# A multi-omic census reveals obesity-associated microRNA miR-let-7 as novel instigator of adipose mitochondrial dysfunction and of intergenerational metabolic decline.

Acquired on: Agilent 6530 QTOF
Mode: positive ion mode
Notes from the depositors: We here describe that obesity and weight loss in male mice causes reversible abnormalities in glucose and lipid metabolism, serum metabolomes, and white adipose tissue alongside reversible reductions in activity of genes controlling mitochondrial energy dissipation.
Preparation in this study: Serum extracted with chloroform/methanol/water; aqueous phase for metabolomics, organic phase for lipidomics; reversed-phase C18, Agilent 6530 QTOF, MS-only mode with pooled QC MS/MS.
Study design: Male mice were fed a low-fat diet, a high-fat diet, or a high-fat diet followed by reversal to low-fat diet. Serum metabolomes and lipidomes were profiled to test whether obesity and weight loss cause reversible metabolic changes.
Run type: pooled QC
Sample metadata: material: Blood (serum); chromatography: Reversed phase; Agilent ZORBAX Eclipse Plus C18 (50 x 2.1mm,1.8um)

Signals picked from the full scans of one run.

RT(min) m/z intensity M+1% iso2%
5.94 271.154 7.7e2 - -
5.96 923.012 1.9e3 - -
5.97 274.144 3.3e3 - -
5.97 575.141 1.2e3 - -
5.97 515.198 1.1e3 - -
5.97 121.140 1.3e3 - -
5.98 537.188 9.2e2 46 -
5.98 559.169 3.9e3 27 -
5.98 515.205 1.6e3 29 -
5.98 213.146 1.2e3 - -
5.98 256.303 1.0e3 - -
5.98 536.309 9.3e2 - -
5.99 317.198 2.0e3 - -
5.99 492.278 2.2e3 - -
5.99 302.141 1.7e3 - -
5.99 339.180 1.2e3 - -
5.99 227.123 8.6e2 - -
6.00 448.253 3.8e3 33 -
6.00 89.507 1.6e3 - -
6.00 149.022 9.6e2 - -
6.01 182.982 1.6e3 - -
6.01 583.256 1.2e3 - -
6.01 223.096 1.0e3 - -
6.01 453.211 8.1e2 - -
6.01 395.206 8.3e2 - -
6.02 368.209 1.0e3 - -
6.02 365.159 3.4e3 25 -
6.03 258.280 1.4e3 - -
6.03 271.154 1.1e3 - -
6.03 263.129 3.0e3 - -
6.03 619.168 1.6e3 33 -
6.03 318.298 8.8e2 - -
6.03 145.983 6.8e2 - -
6.04 266.155 1.0e3 - -
6.04 278.114 8.9e2 - -
6.04 272.149 3.8e3 - -
6.04 581.213 1.0e3 - -
6.05 228.268 1.7e3 - -
6.05 229.196 7.6e2 - -
6.06 274.145 1.5e3 - -
